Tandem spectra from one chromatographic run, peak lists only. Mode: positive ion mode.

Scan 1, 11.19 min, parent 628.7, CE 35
460.7 ... 15 | 522.3 ... 11 | 542.6 ... 13 | 543.9 ... 27 | 544.6 ... 100 |
568.8 ... 6

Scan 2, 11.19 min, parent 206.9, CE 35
122.7 ... 100

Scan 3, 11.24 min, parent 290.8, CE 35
206.8 ... 100

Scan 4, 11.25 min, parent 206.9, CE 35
122.7 ... 100

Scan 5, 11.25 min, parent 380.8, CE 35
212.8 ... 15 | 296.7 ... 100 | 334.7 ... 41

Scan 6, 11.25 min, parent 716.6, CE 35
548.5 ... 9 | 586.5 ... 14 | 631.8 ... 8 | 632.6 ... 63 | 670.5 ... 100 |
674.0 ... 4 | 674.6 ... 10 | 693.5 ... 6 | 697.9 ... 15 | 698.6 ... 29

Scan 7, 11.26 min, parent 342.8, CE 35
252.0 ... 5 | 258.9 ... 4 | 296.6 ... 11 | 324.2 ... 100

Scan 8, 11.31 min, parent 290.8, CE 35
206.8 ... 100

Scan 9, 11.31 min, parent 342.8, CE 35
195.2 ... 6 | 198.0 ... 5 | 258.8 ... 40 | 295.9 ... 23 | 296.8 ... 6 |
312.7 ... 14 | 324.1 ... 100 | 324.8 ... 5

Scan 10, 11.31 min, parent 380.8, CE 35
212.8 ... 16 | 296.7 ... 100 | 334.7 ... 40

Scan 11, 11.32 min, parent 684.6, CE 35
598.7 ... 19 | 600.6 ... 100 | 642.6 ... 20 | 661.0 ... 7 | 661.7 ... 12 |
684.6 ... 4

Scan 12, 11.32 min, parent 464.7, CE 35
380.7 ... 17 | 418.7 ... 100

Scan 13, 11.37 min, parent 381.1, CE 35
212.9 ... 15 | 296.8 ... 100 | 334.7 ... 45 | 363.0 ... 5

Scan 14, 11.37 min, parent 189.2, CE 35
59.8 ... 21 | 83.9 ... 8 | 129.9 ... 100

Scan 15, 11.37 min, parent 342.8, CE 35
145.0 ... 40 | 154.0 ... 4 | 198.0 ... 100 | 296.5 ... 5 | 324.2 ... 48 |
325.0 ... 4

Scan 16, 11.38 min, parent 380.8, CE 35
212.8 ... 11 | 296.7 ... 100 | 334.7 ... 38 | 363.1 ... 10

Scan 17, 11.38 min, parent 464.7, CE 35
380.5 ... 9 | 381.1 ... 54 | 418.7 ... 100

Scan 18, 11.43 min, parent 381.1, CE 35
210.9 ... 6 | 296.8 ... 20 | 334.8 ... 5 | 363.0 ... 100

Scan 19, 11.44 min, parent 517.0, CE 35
174.8 ... 100 | 343.1 ... 26 | 381.2 ... 8 | 384.8 ... 5 | 419.1 ... 81 |
499.1 ... 4

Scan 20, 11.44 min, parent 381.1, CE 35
211.9 ... 10 | 249.9 ... 5 | 364.0 ... 100

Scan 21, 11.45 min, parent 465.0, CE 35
381.2 ... 100 | 419.1 ... 16

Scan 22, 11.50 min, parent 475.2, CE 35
132.9 ... 100 | 174.9 ... 11 | 249.0 ... 31 | 257.9 ... 20 | 289.2 ... 32 |
290.6 ... 16 | 338.8 ... 51 | 343.1 ... 85 | 347.5 ... 42 | 440.2 ... 20 |
441.0 ... 21 | 457.1 ... 20 | 458.2 ... 27

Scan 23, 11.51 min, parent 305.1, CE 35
287.1 ... 100

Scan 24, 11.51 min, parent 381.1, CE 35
209.0 ... 9 | 210.8 ... 10 | 248.9 ... 17 | 296.4 ... 6 | 363.0 ... 100

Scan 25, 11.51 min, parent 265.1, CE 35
84.8 ... 7 | 86.8 ... 7 | 98.6 ... 8 | 104.1 ... 5 | 121.9 ... 100 |
127.3 ... 7 | 133.0 ... 26 | 134.1 ... 4 | 144.0 ... 33 | 149.0 ... 7 |
155.9 ... 6 | 219.0 ... 20 | 224.1 ... 7 | 235.0 ... 11 | 248.9 ... 6 |
257.1 ... 5

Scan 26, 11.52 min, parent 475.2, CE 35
133.3 ... 10 | 134.0 ... 100 | 141.8 ... 6 | 175.0 ... 4 | 180.7 ... 6 |
212.3 ... 9 | 240.2 ... 7 | 247.4 ... 9 | 248.6 ... 6 | 258.2 ... 10 |
276.3 ... 10 | 281.0 ... 12 | 282.0 ... 17 | 289.3 ... 7 | 296.2 ... 14 |
316.8 ... 18 | 325.1 ... 4 | 327.1 ... 11 | 330.3 ... 9 | 343.1 ... 61 |
344.1 ... 49 | 347.3 ... 7 | 348.1 ... 7 | 361.2 ... 7 | 366.3 ... 6 |
371.2 ... 8 | 374.3 ... 9 | 378.1 ... 18 | 406.3 ... 5 | 415.2 ... 13 |
458.3 ... 63 | 459.3 ... 8 | 466.3 ... 5

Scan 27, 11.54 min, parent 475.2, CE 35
132.4 ... 8 | 133.0 ... 41 | 163.1 ... 22 | 213.3 ... 19 | 249.2 ... 59 |
276.3 ... 27 | 281.2 ... 48 | 283.4 ... 18 | 291.0 ... 7 | 294.9 ... 6 |
325.2 ... 39 | 343.1 ... 100 | 347.2 ... 17 | 365.0 ... 31 | 395.3 ... 10 |
416.4 ... 23 | 439.2 ... 10 | 440.8 ... 7 | 458.1 ... 58

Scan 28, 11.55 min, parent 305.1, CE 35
287.1 ... 100

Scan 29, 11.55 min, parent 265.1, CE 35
121.9 ... 20 | 133.0 ... 100 | 144.0 ... 10

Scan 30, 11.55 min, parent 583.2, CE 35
264.9 ... 26 | 397.0 ... 13 | 450.8 ... 100 | 454.4 ... 14 | 484.8 ... 9 |
536.9 ... 4 | 565.0 ... 8

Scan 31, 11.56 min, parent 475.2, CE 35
133.9 ... 94 | 147.1 ... 6 | 162.8 ... 19 | 211.1 ... 7 | 217.2 ... 8 |
218.2 ... 5 | 229.9 ... 10 | 240.0 ... 5 | 258.3 ... 12 | 276.0 ... 31 |
280.7 ... 17 | 284.2 ... 15 | 286.3 ... 9 | 292.2 ... 8 | 296.1 ... 14 |
306.3 ... 5 | 307.0 ... 7 | 315.1 ... 6 | 317.0 ... 16 | 325.2 ... 7 |
329.2 ... 5 | 335.3 ... 10 | 342.0 ... 10 | 343.2 ... 65 | 344.2 ... 29 |
347.2 ... 6 | 360.1 ... 10 | 370.9 ... 11 | 383.6 ... 22 | 415.2 ... 6 |
417.0 ... 5 | 441.2 ... 14 | 442.5 ... 6 | 457.5 ... 46 | 458.4 ... 100 |
459.3 ... 10

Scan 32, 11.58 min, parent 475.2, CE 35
132.8 ... 26 | 157.2 ... 7 | 162.9 ... 8 | 249.2 ... 6 | 269.1 ... 6 |
291.0 ... 11 | 303.4 ... 7 | 333.2 ... 19 | 341.0 ... 22 | 343.0 ... 100 |
347.1 ... 6 | 360.4 ... 11 | 383.1 ... 17 | 429.9 ... 16 | 431.3 ... 9 |
441.2 ... 8 | 458.4 ... 42

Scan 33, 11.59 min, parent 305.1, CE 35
287.1 ... 100

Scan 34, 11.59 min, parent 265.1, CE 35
122.0 ... 16 | 132.9 ... 100 | 144.0 ... 10 | 219.1 ... 5

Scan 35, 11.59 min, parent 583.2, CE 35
264.9 ... 24 | 450.2 ... 17 | 450.8 ... 100 | 484.8 ... 6 | 565.0 ... 12

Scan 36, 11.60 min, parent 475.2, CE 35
132.9 ... 6 | 133.9 ... 100 | 162.8 ... 35 | 180.6 ... 5 | 249.0 ... 8 |
257.9 ... 12 | 267.4 ... 6 | 270.7 ... 5 | 276.0 ... 12 | 281.2 ... 7 |
289.5 ... 11 | 296.1 ... 15 | 307.1 ... 12 | 324.9 ... 67 | 325.9 ... 10 |
328.4 ... 11 | 330.2 ... 8 | 334.8 ... 18 | 343.0 ... 92 | 344.1 ... 27 |
346.6 ... 5 | 360.4 ... 23 | 371.1 ... 9 | 378.0 ... 11 | 401.2 ... 5 |
415.2 ... 6 | 423.0 ... 6 | 442.2 ... 5 | 457.4 ... 16 | 458.2 ... 58 |
459.2 ... 13

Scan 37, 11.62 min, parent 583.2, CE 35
183.9 ... 5 | 264.9 ... 17 | 397.2 ... 5 | 450.3 ... 52 | 451.0 ... 100 |
454.1 ... 6 | 485.0 ... 7 | 494.4 ... 6 | 502.9 ... 5 | 504.2 ... 6 |
564.8 ... 25

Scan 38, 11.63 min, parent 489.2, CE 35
146.9 ... 64 | 170.9 ... 9 | 184.0 ... 54 | 185.0 ... 18 | 313.1 ... 6 |
343.2 ... 11 | 356.3 ... 11 | 357.0 ... 100 | 471.0 ... 18 | 472.0 ... 8

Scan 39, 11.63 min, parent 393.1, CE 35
133.0 ... 100

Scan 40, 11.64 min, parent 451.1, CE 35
132.9 ... 15 | 318.1 ... 11 | 319.0 ... 100

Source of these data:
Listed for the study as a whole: Daucus carota, Capsicum annuum, Malus pumila, Brassica oleracea var. italica
Mass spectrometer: LTQ-FT (Thermo Fisher Scientific)
Sample: tissue: fruit; organism: Capsicum annuum; isolate: KDRI2022_SE62_KP008
Data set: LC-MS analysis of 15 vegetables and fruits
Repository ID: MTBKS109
